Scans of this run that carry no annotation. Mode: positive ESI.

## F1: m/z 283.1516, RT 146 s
99.0488:34.33
121.1047:38.55
125.0924:33.74
128.0918:37.35
217.1050:47.58
240.2699:31.32
249.1449:31.93
265.1448:48.19
281.1414:33.74
283.1508:100.00

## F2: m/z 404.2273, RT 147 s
147.1140:61.43
179.1411:33.33
189.1261:35.67
201.0567:45.02
207.1374:35.08
225.1504:100.00
229.1302:34.50
283.1717:40.36
298.1165:39.18
301.0550:32.74

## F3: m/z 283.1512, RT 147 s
157.1188:24.13
159.0559:27.20
181.1154:23.38
197.0627:25.66
259.1529:27.20
265.0554:22.99
265.1071:30.27
265.1440:43.68
266.1440:28.34
283.1516:100.00

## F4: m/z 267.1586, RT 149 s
165.0891:23.57
166.0919:19.42
167.0746:18.15
181.1261:18.47
203.0686:19.42
225.1155:18.79
226.0919:23.25
256.7199:19.10
258.0977:18.79
267.1549:100.00

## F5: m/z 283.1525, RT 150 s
107.0880:46.22
123.1192:23.79
149.1440:22.41
156.0814:22.75
191.0260:24.13
213.2645:25.85
226.1428:28.27
231.0994:23.79
267.1145:31.37
283.1512:100.00

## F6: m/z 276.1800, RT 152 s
120.0784:41.89
152.1182:36.30
211.1360:54.74
216.1658:36.30
240.1037:38.55
243.1257:65.92
243.1629:40.23
257.1375:39.67
260.1861:55.32
276.1812:100.00

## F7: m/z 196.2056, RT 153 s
109.0658:20.94
111.0785:20.51
121.1026:31.20
136.0692:21.36
138.0614:40.60
165.0637:31.20
178.0555:23.50
190.9903:20.94
191.0233:24.78
196.2030:100.00

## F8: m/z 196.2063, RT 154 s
85.0315:20.61
107.0881:19.26
115.1314:22.30
135.0416:22.63
147.0467:20.95
151.0401:21.96
175.0146:27.37
177.0534:21.29
188.9957:21.62
196.2075:100.00

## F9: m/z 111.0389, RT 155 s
74.9747:51.37
79.0171:100.00
88.0253:89.21
99.0009:28.37
108.8563:31.08

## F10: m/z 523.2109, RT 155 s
137.0450:25.66
138.0639:24.67
220.0668:30.93
238.0758:100.00
239.0824:58.20
307.1152:73.68
308.1107:34.55
309.1682:24.67
310.1324:26.64
323.1639:28.30

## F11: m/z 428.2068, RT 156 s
104.1056:31.57
122.0826:40.67
161.1287:35.40
181.0568:33.01
184.0781:100.00
267.0109:34.45
281.1318:34.45
369.1469:37.33
415.2797:32.54
428.2095:99.02

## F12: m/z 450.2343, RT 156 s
173.0807:23.44
217.1069:98.49
218.1106:43.87
233.0814:34.40
234.1332:100.00
235.0960:15.92
235.1384:21.72
239.0884:15.05
267.1149:15.92
275.1937:14.84

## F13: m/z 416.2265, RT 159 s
115.0396:61.67
123.1192:100.00
163.0394:63.33
216.1203:67.48
217.0875:87.50
221.1366:66.65
251.1100:55.81
279.0721:60.01
305.0904:70.02
416.2314:94.19

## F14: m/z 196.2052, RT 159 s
93.0679:17.04
95.0518:17.04
141.8170:16.30
144.0415:19.26
149.1343:17.41
172.9925:20.00
175.0538:16.66
179.0746:22.22
179.1039:24.07
196.2079:100.00

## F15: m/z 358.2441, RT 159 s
144.1346:48.46
147.0972:93.07
155.0128:62.30
181.0468:55.37
250.0715:53.08
268.1879:61.52
279.2049:47.68
293.0651:46.92
339.1065:50.00
341.2172:100.00

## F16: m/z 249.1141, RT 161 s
78.8828:78.96
89.0578:66.31
129.0724:75.78
141.0934:68.41
149.0906:68.41
156.9743:66.31
157.0851:69.48
213.1106:100.00
232.1311:78.96
249.1134:81.05

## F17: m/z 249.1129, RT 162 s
139.0395:29.66
145.1027:33.01
167.1054:36.35
174.0609:32.54
175.0962:60.74
193.0839:28.71
203.0941:33.01
213.1169:100.00
231.1218:53.56
241.1026:30.15

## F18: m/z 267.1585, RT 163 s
85.0625:26.59
123.1213:25.81
157.0871:32.15
173.0861:25.81
175.1142:25.81
231.1233:100.00
249.1112:83.74
250.1140:28.17
250.1468:45.63
267.1549:40.09

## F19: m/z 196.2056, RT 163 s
81.0784:27.05
109.0304:26.27
114.1279:26.27
115.1333:20.40
144.8513:21.96
150.0947:27.05
153.0906:22.35
165.0584:25.10
167.1259:25.10
196.2070:100.00

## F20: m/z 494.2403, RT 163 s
163.0748:38.89
165.0639:36.67
211.0752:55.57
223.0634:36.67
223.1512:37.23
237.0881:45.56
239.0891:100.00
259.1163:38.89
279.1355:68.31
297.1481:40.55

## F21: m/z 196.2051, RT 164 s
89.0577:22.88
109.0990:15.83
112.1137:18.47
114.1266:16.13
133.0482:20.83
133.0999:15.25
135.0506:20.83
139.0254:17.88
179.0027:15.54
196.2055:100.00

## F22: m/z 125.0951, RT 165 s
79.0559:44.43
107.0818:31.10
110.0249:62.94
111.0365:59.28
125.0961:100.00

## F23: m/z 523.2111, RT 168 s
169.0465:9.23
181.0449:9.59
217.1109:7.30
220.0688:31.49
238.0789:18.64
267.1557:7.12
289.1054:8.36
307.1101:100.00
308.1120:24.01
309.1630:8.27

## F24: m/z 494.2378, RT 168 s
181.0468:23.03
211.0733:44.95
226.0961:17.98
279.1395:100.00
280.1403:30.52
281.1332:19.85
297.1465:70.02
298.1521:23.41
315.1596:27.91
316.1588:24.54

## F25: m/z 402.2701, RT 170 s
133.0858:46.90
143.1090:30.54
172.1021:31.42
173.0579:29.20
197.0794:32.30
249.0979:30.08
293.2182:32.30
385.2385:47.34
399.1969:29.20
402.2692:100.00

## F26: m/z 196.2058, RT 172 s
109.0636:13.94
112.1095:13.67
114.1372:6.17
133.0872:13.67
141.0485:15.01
149.0662:14.48
177.0583:13.13
179.1117:12.60
196.2066:100.00

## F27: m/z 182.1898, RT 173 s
88.9339:11.77
100.1095:10.66
123.1191:11.40
127.0790:9.19
139.9645:10.66
140.0374:14.53
141.9541:9.56
159.9682:14.71
165.0946:12.32
182.1885:100.00

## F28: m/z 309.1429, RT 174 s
209.0123:25.07
216.1189:21.02
220.0683:38.99
258.0849:25.07
266.0854:26.78
286.0457:23.05
291.0943:22.38
291.2063:21.35
307.1534:26.44
309.1440:100.00

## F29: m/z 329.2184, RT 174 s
103.0614:16.92
111.0407:19.15
158.0957:16.66
196.0509:17.41
256.8282:18.91
262.0732:16.66
293.2207:17.66
296.1392:20.64
313.1324:20.90
329.2173:100.00

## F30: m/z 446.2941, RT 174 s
103.0762:46.07
133.0854:70.31
215.0564:41.21
233.0786:64.26
241.0779:39.99
276.0877:39.40
315.1195:41.21
429.2718:48.49
430.2698:56.98
446.2968:100.00

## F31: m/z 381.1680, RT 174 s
189.1320:64.31
191.1111:59.18
217.1488:61.23
234.1343:95.90
296.1563:77.54
322.2312:62.26
333.1319:66.31
363.2260:62.26
379.1660:100.00
379.2018:68.36

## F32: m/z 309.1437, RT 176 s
135.0853:10.37
139.0520:23.24
200.9917:12.37
221.0477:11.37
237.0298:13.71
269.0869:10.70
273.1852:11.04
277.0652:15.55
307.1525:22.41
309.1457:100.00

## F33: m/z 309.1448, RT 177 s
82.0406:19.42
122.0889:17.24
139.0479:26.46
145.0643:18.20
177.0529:19.18
214.0633:16.75
239.0882:16.75
301.0891:16.99
307.1498:34.72
309.1429:100.00

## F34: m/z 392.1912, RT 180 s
121.1025:23.07
132.1006:20.07
169.0849:21.07
189.0637:21.07
193.0839:22.41
195.0974:22.07
260.1485:62.55
260.1875:25.07
365.1230:20.74
392.1914:100.00

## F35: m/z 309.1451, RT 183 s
99.0797:13.95
139.0503:16.98
140.0375:10.42
181.0512:10.08
197.0822:9.92
208.9952:12.44
209.1533:12.44
274.9626:12.94
287.0824:11.60
309.1468:100.00

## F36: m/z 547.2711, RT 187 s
162.0913:35.72
248.1135:29.91
261.1471:29.47
285.1302:100.00
293.1510:30.35
309.1628:29.91
313.1042:28.12
320.1007:27.69
365.1722:30.35
545.2638:49.10

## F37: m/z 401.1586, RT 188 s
167.0695:73.68
213.1134:41.82
217.0862:41.43
248.0849:42.24
291.1071:42.24
330.1106:98.00
343.1150:42.63
351.1192:53.81
381.1583:43.43
383.1506:100.00

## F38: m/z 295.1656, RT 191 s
101.0972:24.15
129.0532:23.40
133.0670:23.40
140.1058:24.90
160.0612:32.45
182.0912:24.15
199.0774:24.52
201.1160:22.64
277.1635:25.66
295.1662:100.00

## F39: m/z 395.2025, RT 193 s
201.0932:21.45
220.1177:18.23
259.1648:17.96
262.1536:19.30
263.0804:26.54
343.1691:20.10
348.1290:17.43
353.1917:18.23
393.1912:36.18
395.2014:100.00

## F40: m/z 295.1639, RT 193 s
80.0275:51.95
122.0494:48.83
132.0640:52.73
133.0665:100.00
147.0633:59.03
149.0614:51.17
149.1294:54.35
161.0686:54.35
221.1246:51.95
277.1592:51.17

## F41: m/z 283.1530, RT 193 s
100.0464:23.35
133.1239:23.35
173.8773:27.00
177.9881:25.54
211.1084:25.54
225.0767:25.54
261.0404:100.00
268.1226:28.83
279.0537:29.57
283.1531:45.63

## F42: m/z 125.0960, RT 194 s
91.0536:47.36
106.0085:45.61
106.0556:21.06
109.9665:46.48
109.9894:32.45
125.0976:100.00

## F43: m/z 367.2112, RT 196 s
119.0830:26.59
155.0686:41.26
182.0879:26.20
217.1167:25.39
263.1267:30.15
271.1716:29.76
304.1292:30.15
349.1919:53.96
365.1896:45.24
367.2098:100.00

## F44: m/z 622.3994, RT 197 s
181.0508:100.00
187.1143:42.55
217.0832:43.97
276.0316:43.26
321.1474:42.55
323.1813:43.97
417.2422:44.68
573.0961:46.80
593.1761:55.32
593.8347:43.26

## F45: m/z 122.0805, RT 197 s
84.9587:42.99
88.0217:57.91
94.9549:28.96
100.0306:64.01
102.0368:48.24
103.0049:14.92
104.0681:56.15
122.0796:100.00

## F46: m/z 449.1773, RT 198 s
218.1021:10.47
233.0789:97.12
234.0817:23.33
235.0845:11.43
239.0889:100.00
253.1112:10.79
290.0373:11.43
315.1021:9.68
334.1552:14.12
431.1382:10.95

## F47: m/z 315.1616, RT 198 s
107.0489:100.00
133.0651:89.32
149.0582:21.33
165.0738:18.40
191.1057:26.92
192.1376:37.60
277.0764:18.93
279.1343:27.20
283.1015:19.19
297.1422:40.50

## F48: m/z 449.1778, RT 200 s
84.0571:11.00
121.0982:10.31
155.1167:14.26
199.0799:11.17
233.0781:100.00
235.0868:11.34
239.0890:50.00
251.0501:10.83
375.1664:10.48
447.1638:11.00

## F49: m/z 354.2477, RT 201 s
87.0430:16.47
103.0749:53.52
147.1020:27.25
148.1042:21.57
173.1205:34.52
208.0850:13.72
266.0497:14.12
352.1745:16.08
352.2166:18.63
354.2477:100.00

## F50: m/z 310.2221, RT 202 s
103.0748:67.14
105.0344:31.40
147.1026:68.60
153.0906:26.00
173.1125:64.26
207.1398:27.44
226.9955:26.00
291.1283:31.40
293.1928:26.34
310.2217:100.00

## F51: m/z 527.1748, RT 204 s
116.9386:38.45
161.0201:43.95
181.0473:100.00
181.0807:36.82
185.0789:44.51
199.0592:75.29
205.1278:39.01
233.0811:63.18
360.0960:52.20
525.2656:61.52

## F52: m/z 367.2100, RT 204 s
155.0702:61.04
162.0636:14.70
173.0800:26.73
199.1389:15.37
217.1033:28.96
245.1043:14.03
261.1343:20.50
349.1887:33.62
365.1904:23.83
367.2077:100.00

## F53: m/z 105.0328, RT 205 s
104.0730:16.41
104.9958:14.06
105.0321:100.00
105.0691:24.22
105.1201:12.11

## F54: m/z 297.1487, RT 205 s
124.0879:54.74
191.0821:51.07
220.0795:58.40
246.0949:55.47
251.1061:51.81
261.1582:48.17
278.1329:51.81
278.1572:84.67
279.1374:61.33
297.1508:100.00

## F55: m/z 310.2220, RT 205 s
117.0870:82.27
123.0927:93.68
140.0751:82.27
148.1116:94.92
149.0945:86.05
151.0343:100.00
185.1102:84.81
227.1664:86.05
292.1926:91.13
301.9180:88.59

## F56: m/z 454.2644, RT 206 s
86.0961:16.91
155.0732:17.63
173.0811:28.74
239.0900:100.00
261.1288:43.24
305.1598:15.45
306.2234:15.94
399.1889:15.45
437.2456:33.33
454.2650:79.49

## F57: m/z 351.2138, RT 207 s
109.0637:17.50
133.0876:13.87
147.1092:14.55
155.0669:15.69
199.0771:13.64
240.0851:14.55
282.1323:16.37
341.7896:14.55
342.1241:13.87
351.2142:100.00

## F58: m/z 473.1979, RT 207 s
153.0564:17.53
177.1272:18.36
179.0719:17.53
225.1305:16.99
281.0348:23.56
327.0273:17.81
421.1577:18.36
448.1396:18.08
471.2909:19.46
473.2004:100.00

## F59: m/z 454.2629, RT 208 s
133.0850:21.14
155.0681:29.71
173.0819:57.42
219.1250:24.00
239.0912:100.00
261.1349:62.01
377.0711:22.00
437.2389:37.72
438.2547:22.57
454.2662:86.57

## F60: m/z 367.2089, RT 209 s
112.0759:18.90
183.0980:21.17
226.0443:19.21
239.0913:21.50
251.1234:46.26
291.1699:21.50
332.1053:19.54
349.2010:22.47
365.1926:44.31
367.2097:100.00

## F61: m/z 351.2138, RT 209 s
103.0742:15.89
109.0305:9.86
133.1286:12.56
139.1192:10.49
147.1022:15.10
203.1396:10.33
270.1056:10.49
309.1142:10.17
333.1998:13.67
351.2175:100.00

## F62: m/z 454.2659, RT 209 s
111.0471:34.96
127.0433:24.60
133.0850:23.30
151.0780:24.91
204.1353:25.24
239.0889:83.50
241.1398:27.83
331.0880:27.51
437.2424:29.13
454.2675:100.00

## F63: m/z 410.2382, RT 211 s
149.1051:15.76
155.0671:50.78
173.0817:73.54
179.1038:17.29
199.1332:17.72
212.7596:16.19
217.1064:40.70
261.1295:31.74
393.2168:77.88
410.2377:100.00

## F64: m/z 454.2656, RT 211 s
93.0717:18.70
155.0712:25.93
156.0714:39.16
171.0656:19.20
217.1041:25.20
231.1356:21.69
239.0862:100.00
261.1366:41.89
437.2360:32.67
454.2663:72.80

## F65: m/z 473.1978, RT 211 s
89.0596:9.75
147.0465:12.73
283.1215:10.38
312.0253:9.91
314.7033:11.48
327.0884:10.38
329.1482:10.69
423.2491:12.26
441.2643:10.85
473.1984:100.00

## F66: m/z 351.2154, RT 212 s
133.0872:23.66
167.0720:28.32
203.1337:25.10
217.1459:26.88
219.2632:31.18
293.1329:32.98
315.1830:25.81
323.0310:25.10
349.2017:28.32
351.2145:100.00

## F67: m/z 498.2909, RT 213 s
155.0698:40.33
173.0806:57.67
196.0619:25.34
261.1322:37.01
281.1645:29.32
304.0804:26.00
305.1548:34.33
433.1791:28.00
481.2585:42.68
498.2924:100.00

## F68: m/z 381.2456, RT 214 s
87.0449:100.00
103.0739:50.00
147.1074:82.03
177.1165:61.72
208.1452:62.50
294.1991:54.69
341.1611:53.12
343.2315:51.56
361.2130:53.12
379.2108:96.09

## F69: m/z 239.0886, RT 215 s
105.0385:10.41
131.8447:8.45
135.1176:8.00
161.1334:8.29
163.0748:9.35
163.1179:9.35
188.1272:10.71
194.0795:9.35
211.9830:8.45
239.0881:100.00

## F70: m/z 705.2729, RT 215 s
155.0663:7.93
181.0507:100.00
182.0516:14.86
199.0613:24.72
297.0909:10.77
311.1328:7.71
326.1039:7.71
343.1021:41.38
343.1532:8.05
598.6497:7.71

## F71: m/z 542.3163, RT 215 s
111.0490:13.76
113.1010:15.31
173.0813:16.86
178.0888:14.34
217.1041:20.35
261.1313:31.59
289.1811:23.65
363.0555:17.25
525.2858:21.51
542.3143:100.00

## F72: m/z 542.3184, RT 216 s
127.0343:15.87
133.0858:23.35
155.0704:23.35
157.0888:15.65
261.1349:35.84
305.1637:14.73
368.0423:15.42
380.1034:19.27
525.2921:32.20
542.3132:100.00

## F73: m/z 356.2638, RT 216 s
87.0820:20.59
103.0748:23.54
109.1031:22.22
133.1170:24.51
179.0000:24.84
193.0811:26.15
211.1388:26.81
275.0317:27.78
339.2421:31.37
356.2638:100.00

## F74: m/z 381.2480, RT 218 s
101.0591:50.00
123.0453:71.53
129.0894:48.46
147.1212:57.71
173.1187:56.93
177.1192:56.93
219.1337:51.56
231.0569:52.29
379.2073:100.00
379.6926:52.29

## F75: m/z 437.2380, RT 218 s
111.0407:70.24
155.0704:100.00
173.0830:63.68
217.0900:56.53
243.1302:64.91
245.1372:92.27
305.1605:73.81
350.1831:58.35
393.2137:76.21
435.2206:52.37

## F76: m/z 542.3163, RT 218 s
133.0841:28.39
155.0757:49.80
173.0791:58.74
199.0928:29.96
217.1060:32.30
231.1839:30.74
261.1392:57.57
434.1688:29.96
525.3038:35.01
542.3162:100.00

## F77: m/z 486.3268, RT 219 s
103.0751:25.02
129.0900:10.53
133.0849:15.66
135.0437:10.27
147.1002:26.95
173.1217:13.61
326.3984:9.50
413.2478:11.17
442.1793:10.40
486.3273:100.00

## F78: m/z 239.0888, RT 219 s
115.0736:9.20
137.1192:11.33
138.1267:10.51
163.0765:14.45
210.1261:12.48
211.0435:10.18
222.1190:8.70
236.8922:10.35
237.0973:9.36
239.0895:100.00

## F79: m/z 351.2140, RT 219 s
93.0813:47.97
107.0859:52.83
211.0868:58.54
219.0690:56.93
234.1252:58.54
240.0819:49.58
293.6778:68.31
314.1604:49.58
349.1737:56.10
351.2175:100.00

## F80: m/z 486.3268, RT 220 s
87.0449:11.13
103.0758:12.32
117.0879:15.88
129.0915:18.99
147.1023:26.86
173.1201:13.50
231.1203:11.13
297.0772:14.10
453.2780:14.99
486.3281:100.00

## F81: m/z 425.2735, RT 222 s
103.0749:100.00
129.0905:49.15
133.0848:22.03
147.1038:45.75
151.1119:26.15
173.1170:36.79
174.1196:35.11
239.0889:31.23
275.1304:33.67
411.2011:25.90

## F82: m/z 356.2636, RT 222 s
89.0606:35.86
121.0652:22.85
147.1027:30.15
159.1134:22.85
175.1315:38.40
191.1246:33.01
197.0876:21.90
235.1481:21.58
297.1912:41.89
356.2664:100.00

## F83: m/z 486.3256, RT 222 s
103.0746:23.68
129.0902:18.71
173.1179:19.59
177.0900:16.37
239.1278:11.69
239.8231:10.96
467.2510:13.45
469.3016:19.89
470.3067:13.31
486.3291:100.00

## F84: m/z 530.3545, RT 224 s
103.0749:21.95
129.0905:10.92
147.0993:11.88
161.0932:8.35
173.1165:10.82
262.1409:9.42
410.1422:8.25
513.3367:9.64
521.6742:8.25
530.3535:100.00

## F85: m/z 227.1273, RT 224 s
95.0828:46.36
99.0818:68.21
108.0860:44.36
125.0658:39.75
149.0577:39.75
160.0754:52.29
163.1089:84.77
172.1464:47.68
215.0945:51.66
227.1305:100.00

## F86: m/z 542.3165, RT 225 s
122.0826:39.28
137.0588:20.59
155.0698:19.32
173.0796:46.63
217.1032:36.35
261.1362:20.59
319.1733:17.43
343.1508:17.43
525.3021:47.68
542.3170:100.00

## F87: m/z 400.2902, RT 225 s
103.0766:43.07
109.0658:22.41
167.0729:24.83
183.0988:24.61
217.0906:27.91
330.1097:41.09
351.1200:21.75
383.1492:37.79
383.2559:27.69
400.2918:100.00

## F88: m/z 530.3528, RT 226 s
87.0413:17.46
89.0619:10.06
103.0758:13.40
122.0813:10.89
129.0905:15.09
136.1248:12.15
148.1091:11.59
429.6533:11.04
448.1859:11.59
530.3557:100.00

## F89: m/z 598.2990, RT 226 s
125.0013:16.97
155.1044:13.12
167.0684:24.44
181.0512:14.71
184.0741:100.00
334.1442:13.57
354.1789:14.48
572.3112:14.26
575.3303:13.57
598.2943:42.09

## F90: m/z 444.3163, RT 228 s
103.0742:39.09
143.1053:26.76
151.1096:21.85
215.1673:21.85
227.1389:20.92
393.3480:21.53
409.2711:21.23
411.2335:28.93
442.2714:27.08
444.3139:100.00

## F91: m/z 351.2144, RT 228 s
103.0757:17.47
131.0903:15.47
165.1811:13.45
213.1077:13.26
215.1381:13.26
224.0312:13.45
250.1312:14.45
306.0077:15.06
349.2056:17.68
351.2156:100.00

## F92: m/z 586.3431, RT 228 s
125.0969:24.68
155.0688:36.50
173.0814:23.13
217.1059:27.76
261.1357:29.30
349.1888:22.11
351.0022:19.53
377.1983:24.68
569.3056:23.39
586.3428:100.00

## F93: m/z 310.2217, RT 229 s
99.0448:27.47
103.0740:75.68
125.0931:27.81
127.0708:34.16
147.1008:51.42
291.2055:41.55
293.2063:30.64
308.2210:100.00
308.2597:43.31
310.2226:40.84

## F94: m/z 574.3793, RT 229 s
87.0441:15.62
101.0732:15.38
129.0910:19.95
177.1087:16.35
212.1656:15.15
339.1413:17.55
347.1988:16.35
441.1016:15.62
554.2789:16.10
574.3813:100.00

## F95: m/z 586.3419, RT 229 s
109.0637:16.66
173.0838:28.88
217.1032:26.00
249.1952:15.78
261.1295:21.34
275.1571:16.89
416.1141:18.66
583.3082:28.22
584.3130:21.56
586.3387:100.00

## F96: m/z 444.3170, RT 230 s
89.0615:11.77
103.0750:29.20
127.0724:12.10
131.1064:16.25
145.1075:12.94
175.1315:20.90
183.1355:11.77
191.0849:11.28
429.3071:13.27
444.3166:100.00

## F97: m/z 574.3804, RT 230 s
103.0726:17.87
147.1004:13.62
209.1389:14.89
294.1857:14.26
310.1774:17.44
322.0921:19.79
322.2170:17.24
413.1791:14.04
548.2529:18.09
574.3777:100.00

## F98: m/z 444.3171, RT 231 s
103.0753:18.57
117.0913:14.38
131.1045:15.81
133.0847:12.59
139.0770:12.95
147.1020:14.11
267.1586:8.84
409.2284:7.23
427.2928:11.61
444.3183:100.00

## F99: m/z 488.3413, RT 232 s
117.0913:26.37
119.0852:26.37
127.1128:26.78
131.1058:52.73
147.1028:31.49
240.1313:28.34
270.1382:27.17
367.2115:27.17
473.1972:27.95
488.3459:100.00

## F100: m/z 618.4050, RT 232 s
87.0431:24.44
103.0756:18.09
141.0344:20.31
180.0255:20.00
183.1087:18.09
194.0880:20.31
261.0991:25.71
279.0919:19.68
495.1183:20.31
618.4023:100.00

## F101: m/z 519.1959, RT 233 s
109.0679:6.72
122.0803:9.35
123.0883:6.83
199.1220:7.35
217.1109:7.67
221.1425:8.19
265.0943:11.24
268.1390:8.09
327.1425:8.72
519.1958:100.00

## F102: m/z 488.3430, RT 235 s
103.0749:13.78
131.1075:9.79
147.1008:15.98
175.1310:7.19
185.0940:7.19
415.1860:8.19
417.2748:8.29
471.3138:10.99
472.3333:7.50
488.3419:100.00

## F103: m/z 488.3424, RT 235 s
99.0785:9.01
103.0734:12.81
131.1074:7.28
147.1030:9.42
225.1276:8.43
297.1855:7.60
433.2645:10.00
471.3235:11.65
471.3806:7.10
488.3414:100.00

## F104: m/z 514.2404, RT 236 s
95.0498:65.77
162.0661:81.10
175.1327:88.28
217.0925:64.84
273.1428:85.60
400.2702:70.26
452.1847:64.84
497.2204:72.95
498.2153:84.67
514.2336:100.00

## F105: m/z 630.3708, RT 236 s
109.1032:50.34
167.0786:62.06
177.0523:64.26
209.0823:100.00
233.0801:64.94
352.2176:49.63
384.0360:51.07
604.1300:50.34
606.6099:51.81
627.3506:65.67

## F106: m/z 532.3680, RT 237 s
89.0652:17.47
249.1794:17.72
303.1420:18.74
315.1938:18.74
319.1235:21.78
379.1429:19.49
409.2085:17.47
515.3359:24.05
530.3916:18.98
532.3666:100.00

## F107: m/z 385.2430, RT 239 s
103.0767:50.63
119.0540:52.59
125.0626:48.71
193.0701:46.14
226.0651:47.44
248.0980:40.38
323.0984:45.51
351.1140:44.87
375.6979:47.44
385.2439:100.00

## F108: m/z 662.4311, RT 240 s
103.0756:15.62
129.0898:22.44
133.0849:21.90
140.0657:11.13
149.0856:11.67
233.0678:10.95
342.2159:13.28
355.1071:11.31
463.1522:14.54
662.4322:100.00

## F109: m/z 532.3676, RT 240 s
113.9334:71.19
141.0933:48.49
143.1048:52.29
157.0912:55.32
205.1208:59.86
263.0814:72.71
303.1487:49.24
308.1674:48.49
451.4912:66.65
532.3748:100.00

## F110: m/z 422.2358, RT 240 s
171.0993:39.01
213.1113:37.23
217.1068:41.70
227.1289:100.00
245.1385:39.92
251.1571:37.67
385.2149:46.19
387.2029:97.75
388.2065:60.11
405.2280:38.11

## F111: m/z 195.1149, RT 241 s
89.0577:16.46
108.0901:14.71
109.0035:13.96
121.0457:13.96
139.0495:20.70
140.9471:16.96
143.1624:17.70
164.0741:16.46
193.1033:15.47
195.1149:100.00

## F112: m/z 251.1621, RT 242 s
93.0660:22.49
109.0948:23.29
136.0854:20.89
163.1155:26.10
164.0817:21.69
175.1064:23.69
177.1299:20.89
211.0956:20.48
215.1119:24.90
251.1621:100.00

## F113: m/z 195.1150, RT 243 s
123.0223:28.10
133.0851:21.07
137.0915:19.01
139.0551:30.18
161.0606:15.28
161.0807:23.14
162.0637:26.03
167.0902:19.42
177.1010:26.44
195.1144:100.00

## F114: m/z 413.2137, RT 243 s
154.0945:29.83
170.0818:33.06
189.1268:30.25
287.1703:31.05
295.1484:31.45
302.1291:29.03
360.2623:28.64
379.2479:31.45
397.2227:31.45
413.2149:100.00

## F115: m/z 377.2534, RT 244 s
87.0450:31.79
95.0868:36.87
140.0964:30.88
176.0891:34.57
217.1433:42.85
236.0793:31.79
249.1388:34.57
268.0870:33.64
340.1819:32.25
359.2418:100.00

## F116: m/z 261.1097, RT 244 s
108.0922:30.10
141.0817:30.57
146.1632:24.54
179.1412:33.33
183.1411:25.46
196.9596:32.40
227.0976:29.64
238.1271:32.40
238.8855:26.86
261.1123:100.00

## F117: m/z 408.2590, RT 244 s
103.0756:64.86
223.1307:67.97
249.1137:82.83
249.1733:53.14
253.1430:82.03
321.0479:57.03
325.2253:52.33
373.2229:100.00
374.2277:80.47
398.2405:51.56

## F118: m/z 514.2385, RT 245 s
89.0634:62.06
103.0393:65.53
133.0850:60.35
173.0804:62.94
184.1136:76.71
219.0771:100.00
291.1625:68.12
497.2065:99.12
498.2091:62.94
499.2031:66.36

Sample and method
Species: Homo sapiens
MS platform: maXis
Extract: ethanol-water (1:1)
Method: C18 reverse phase, ESI positive, maXis
Material: skin swab
Clinical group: psoriasis
Project: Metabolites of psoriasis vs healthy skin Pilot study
